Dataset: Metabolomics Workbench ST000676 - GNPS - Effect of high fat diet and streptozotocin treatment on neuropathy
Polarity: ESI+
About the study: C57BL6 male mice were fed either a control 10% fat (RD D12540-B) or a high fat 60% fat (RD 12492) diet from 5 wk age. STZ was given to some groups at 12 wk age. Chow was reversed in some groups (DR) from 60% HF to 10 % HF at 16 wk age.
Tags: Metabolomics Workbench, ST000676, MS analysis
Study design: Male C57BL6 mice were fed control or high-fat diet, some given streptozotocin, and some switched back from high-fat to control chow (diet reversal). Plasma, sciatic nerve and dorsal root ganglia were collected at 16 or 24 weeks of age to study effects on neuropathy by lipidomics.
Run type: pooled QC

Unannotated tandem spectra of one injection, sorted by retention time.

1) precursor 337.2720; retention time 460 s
mz:
279.085 263.244 123.115 121.096 109.102 95.096 83.089 59.063
Relative intensity:
9 3 12 3 3 4 9 100

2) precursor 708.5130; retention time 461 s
mz:
708.513 663.454 607.393 551.330 495.268 439.205
Relative intensity:
100 65 29 18 13 3

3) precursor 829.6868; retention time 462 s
mz:
829.682 827.073 822.670 811.680 811.649 786.564 770.490 769.520 667.647 666.657 666.632 649.636 648.626 646.521 631.621 441.246 318.297 301.302 282.283 264.272 186.078 184.072
Relative intensity:
100 2 1 3 1 1 2 1 22 2 2 8 2 1 1 1 1 1 1 1 1 12

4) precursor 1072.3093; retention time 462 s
mz:
1072.314 1037.326 1037.286 799.180 664.468 664.442 663.475 577.135 503.099 445.122 429.106 429.082 415.044 371.111 371.103 371.085 355.072 341.016 281.053 267.000 223.056
Relative intensity:
100 6 8 2 2 1 4 2 6 11 5 7 1 2 5 2 18 5 4 3 1

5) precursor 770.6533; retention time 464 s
mz:
752.645 629.545 608.588 590.587 572.593 572.574 502.318 250.255 236.239 184.073
Relative intensity:
100 11 6 44 5 6 5 7 12 97

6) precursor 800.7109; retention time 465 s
mz:
798.124 782.653 638.609 620.600 604.602 602.589 590.589 264.269 185.076 184.073
Relative intensity:
2 100 5 39 4 31 6 13 9 50

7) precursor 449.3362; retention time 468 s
mz:
449.338 419.334 419.309 410.311 162.948 59.063
Relative intensity:
100 1 14 3 1 51

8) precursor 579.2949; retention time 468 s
mz:
301.141
Relative intensity:
100

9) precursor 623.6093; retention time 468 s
mz:
623.611 605.602 565.598 264.265 59.060
Relative intensity:
100 8 15 15 12

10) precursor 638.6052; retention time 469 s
mz:
621.540 621.324 621.298 620.595 603.523 602.537 601.627 601.525 341.294 340.292 339.292 338.271 337.289 283.270 264.266
Relative intensity:
10 3 4 10 100 5 2 3 4 7 7 5 3 4 3

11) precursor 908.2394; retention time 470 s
mz:
908.244 849.665 521.114 503.116 445.136 445.119 429.092 429.070 371.108 355.070 341.019 297.086 281.067 281.051 223.056
Relative intensity:
100 2 1 2 7 10 7 1 21 17 3 3 1 2 1

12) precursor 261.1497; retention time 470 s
mz:
220.095 201.062 159.030 159.001 141.047 141.031 141.013 139.996 101.007 99.982 98.976
Relative intensity:
18 29 12 16 5 29 5 15 4 41 100

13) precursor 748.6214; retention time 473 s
mz:
748.622 607.570 184.073 125.001
Relative intensity:
100 11 16 1

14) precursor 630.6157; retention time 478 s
mz:
630.621 612.601 282.274 280.263 264.270 262.257 252.273
Relative intensity:
100 13 5 2 21 3 3

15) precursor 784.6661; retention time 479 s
mz:
766.659 725.517 622.617 604.603 586.598 264.268 236.238 219.172 184.073
Relative intensity:
100 6 7 43 11 17 4 3 30

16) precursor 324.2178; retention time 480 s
mz:
324.219 307.263 279.157 215.174 205.088 149.022
Relative intensity:
100 2 61 3 28 75

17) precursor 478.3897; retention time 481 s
mz:
396.426 88.113 88.081
Relative intensity:
5 100 4

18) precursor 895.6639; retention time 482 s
mz:
895.665 837.633 835.711 835.666 813.689 812.614 776.593 617.511 301.139
Relative intensity:
69 5 4 16 3 3 2 100 19

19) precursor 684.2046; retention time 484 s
mz:
684.204 563.073 489.054 475.013 429.087 415.033 400.986 355.070 341.020 324.986 295.105 281.051 267.000 221.086 207.030 147.066 73.049
Relative intensity:
100 1 1 1 24 1 2 9 11 1 1 2 1 4 2 1 1

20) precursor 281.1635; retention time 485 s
mz:
281.167 207.093 206.089 205.090 151.028 150.026 149.023 123.031 122.029 121.029
Relative intensity:
26 24 8 4 100 88 57 5 4 4

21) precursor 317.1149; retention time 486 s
mz:
317.115 256.963 135.109 59.065
Relative intensity:
100 15 2 3

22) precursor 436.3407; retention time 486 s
mz:
436.345 391.313 391.291 391.277 377.133 279.154 167.032 149.024
Relative intensity:
100 4 9 36 15 2 11 48

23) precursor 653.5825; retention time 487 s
mz:
635.624 635.605 618.588 618.564 618.544 576.511 408.332 380.288 379.293 356.297 355.284 59.072 59.062
Relative intensity:
22 58 21 54 39 100 6 22 22 16 22 11 59

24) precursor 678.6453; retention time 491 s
mz:
678.654 661.635 661.569 661.553 661.522 661.480 661.444 601.527 580.547 580.521 573.486 545.461 491.410 461.372 433.338 407.318 407.309 405.304 383.309 383.301 381.301 379.282 370.352 291.242 184.063 163.146 89.062 59.062
Relative intensity:
100 5 6 6 2 5 4 13 2 6 29 4 2 3 2 8 5 8 4 2 25 11 4 2 3 3 2 6

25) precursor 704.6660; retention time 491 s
mz:
704.660 702.453 407.306 370.347 335.225 260.244 185.070 184.072 124.992 59.063
Relative intensity:
100 3 2 3 5 2 5 19 1 7

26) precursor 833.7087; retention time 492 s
mz:
833.705 816.737 816.703 816.672 775.662 775.629 774.591 774.546 774.527 774.500 671.662 654.660 654.619 653.636 650.608 650.571 650.508 636.610 185.078 184.072
Relative intensity:
100 1 1 1 2 1 5 1 1 2 1 1 1 1 1 2 2 1 1 13

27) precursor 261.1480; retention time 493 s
mz:
184.100 160.036 158.995 140.002 99.977 98.982 98.974 59.065
Relative intensity:
20 56 28 44 30 15 100 6

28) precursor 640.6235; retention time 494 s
mz:
640.618 623.306 622.617 620.652 605.543 604.612 604.593 604.542 603.538 412.376 369.342 342.305 341.295 340.355 340.290 339.305 339.285 338.285 318.309 300.299 300.286 282.281 265.257 264.274 264.263
Relative intensity:
100 3 41 2 42 3 1 3 1 1 1 2 4 2 4 1 3 1 1 2 2 4 1 2 1

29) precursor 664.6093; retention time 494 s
mz:
647.557 646.612 629.552 628.613 628.592 608.394 607.386 552.333 551.330 496.271 495.266 440.208 367.322 365.298 341.307 339.293 337.281 337.267 264.267
Relative intensity:
13 15 100 2 3 25 3 18 5 15 6 7 9 6 2 8 2 2 3

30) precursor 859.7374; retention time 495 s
mz:
859.734 801.681 184.072
Relative intensity:
28 100 12

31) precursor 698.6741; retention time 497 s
mz:
698.670 696.385 681.460 680.601 663.593 663.558 640.651 639.443 425.345 425.319 371.373 370.359 370.342 369.351 367.335 311.297 295.232 282.280 277.209 161.134 147.114 88.112 59.062
Relative intensity:
100 2 1 2 7 16 5 5 3 6 2 5 2 59 2 3 8 10 2 3 2 5 7

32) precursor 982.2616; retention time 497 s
mz:
982.258 866.673 519.136 503.110 445.144 445.120 429.094 371.099 355.067 341.022 299.069 297.098 281.052 266.996
Relative intensity:
100 1 2 4 2 7 8 11 10 3 1 1 3 2

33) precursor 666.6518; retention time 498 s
mz:
649.577 649.544 648.634 631.567 630.618 618.617 610.403 575.494 554.341 497.285 369.341 369.301 342.312 337.278 311.321 311.293 282.277 264.268 236.241 59.062
Relative intensity:
3 5 100 84 22 8 6 3 4 3 16 6 7 11 4 37 4 19 3 18

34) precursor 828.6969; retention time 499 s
mz:
828.700 810.681 666.638 648.627 632.630 630.618 618.619 264.270 185.076 184.073
Relative intensity:
100 45 3 17 1 14 2 4 1 13

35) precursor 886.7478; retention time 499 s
mz:
886.736 883.921 874.693 850.666 842.597 828.704 828.666 827.718 827.621 827.595 827.573 826.672 826.583 810.701 810.675 804.577 801.675 786.597 745.471 703.609 703.591 701.653 648.629 587.404 492.371 185.079 184.073 59.063
Relative intensity:
100 1 1 1 1 14 6 1 3 5 2 4 2 1 4 1 2 1 1 1 1 1 5 1 2 1 4 1

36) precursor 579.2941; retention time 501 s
mz:
579.289 301.140
Relative intensity:
20 100

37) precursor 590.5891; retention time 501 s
mz:
590.592 573.515 573.353 572.566 317.248 291.239 250.253 236.249 236.234 236.227 224.247
Relative intensity:
100 11 19 13 8 4 7 10 9 5 12

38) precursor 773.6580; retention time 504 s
mz:
755.667 755.636 712.597 632.637 630.629 614.658 614.628 264.268 184.071 111.094
Relative intensity:
9 12 8 100 2 2 27 7 41 2

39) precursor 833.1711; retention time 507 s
mz:
833.178 827.622 811.631 803.636 797.682 789.565 774.643 774.576 774.512 772.623 670.671 670.651 669.675 668.650 652.662 649.523 649.499 647.611 632.647 614.625 603.561 545.448 492.375 432.351 184.072
Relative intensity:
100 1 1 4 9 1 1 5 3 1 5 2 7 2 12 7 1 2 3 5 2 2 6 2 7

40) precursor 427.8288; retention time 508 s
mz:
427.831 418.833 418.319 264.270 162.940 118.921
Relative intensity:
100 16 7 8 8 4

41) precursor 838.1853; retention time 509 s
mz:
838.186 779.618 778.609 655.619 654.615 614.624 146.983
Relative intensity:
11 20 100 6 65 4 2

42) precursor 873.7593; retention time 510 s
mz:
873.747 815.701 814.572 688.632 184.072
Relative intensity:
42 100 2 4 12

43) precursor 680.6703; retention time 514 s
mz:
680.665 663.454 607.390 575.505 551.328 495.262 439.204 407.315 383.315 381.301 59.062
Relative intensity:
28 100 31 16 21 20 4 14 13 2 3

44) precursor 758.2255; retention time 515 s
mz:
758.221 741.196 503.109 429.089 415.038 355.069 341.017 326.965 295.102 281.050 267.001 221.084 207.029 184.073 147.067
Relative intensity:
100 1 10 6 3 4 4 1 1 13 1 2 1 6 1

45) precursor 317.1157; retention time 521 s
mz:
317.116 282.243 282.214 256.962
Relative intensity:
100 6 1 13

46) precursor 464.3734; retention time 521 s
mz:
464.376 434.333 434.315 343.027 171.130 162.947 149.024 74.097
Relative intensity:
100 41 8 15 3 2 5 83

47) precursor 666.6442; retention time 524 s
mz:
666.648 648.632 631.592 631.568 630.617 621.318 618.620 369.366 369.351 367.330 311.298 282.271 264.270 252.266
Relative intensity:
77 100 3 18 28 11 9 4 10 3 2 4 16 3

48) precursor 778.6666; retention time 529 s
mz:
778.664 761.659 761.631 743.660 743.619 731.593 725.620 725.597 551.509 491.337 479.318 473.330 473.296 461.310 369.356 310.309 221.051 193.012 184.072 116.144 100.114 88.115
Relative intensity:
100 4 9 16 47 2 10 7 4 2 2 20 2 3 2 3 15 3 4 4 2 1

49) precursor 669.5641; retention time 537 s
mz:
669.564 667.455 652.609 652.582 634.586 599.484 370.345 369.352 367.327 340.292 339.289 301.215 283.206 273.267 257.227 247.245 243.209 233.225 229.181 215.175 161.132 147.116
Relative intensity:
100 2 2 1 25 1 2 50 2 3 3 4 1 2 1 2 1 1 1 2 2 2

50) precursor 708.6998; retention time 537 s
mz:
708.695 706.468 706.420 691.593 663.463 650.645 632.631 603.529 575.504 551.331 547.480 521.455 519.446 491.410 463.382 437.362 435.348 411.347 409.330 265.255 264.267 263.236 59.063
Relative intensity:
100 1 1 1 1 1 6 7 12 1 2 1 1 1 2 2 12 11 13 1 1 1 17

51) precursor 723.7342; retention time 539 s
mz:
723.729 706.508 706.490 688.615 664.499 664.464 663.504 663.451 650.652 632.664 632.637 614.618 607.410 607.385 551.326 495.264 463.378 426.337 370.355 369.362 369.341 319.232 282.264 264.270 88.112 74.096 60.063 59.063
Relative intensity:
100 8 3 3 2 3 2 68 18 4 24 2 6 16 16 12 1 1 10 2 6 4 3 6 3 6 2 5
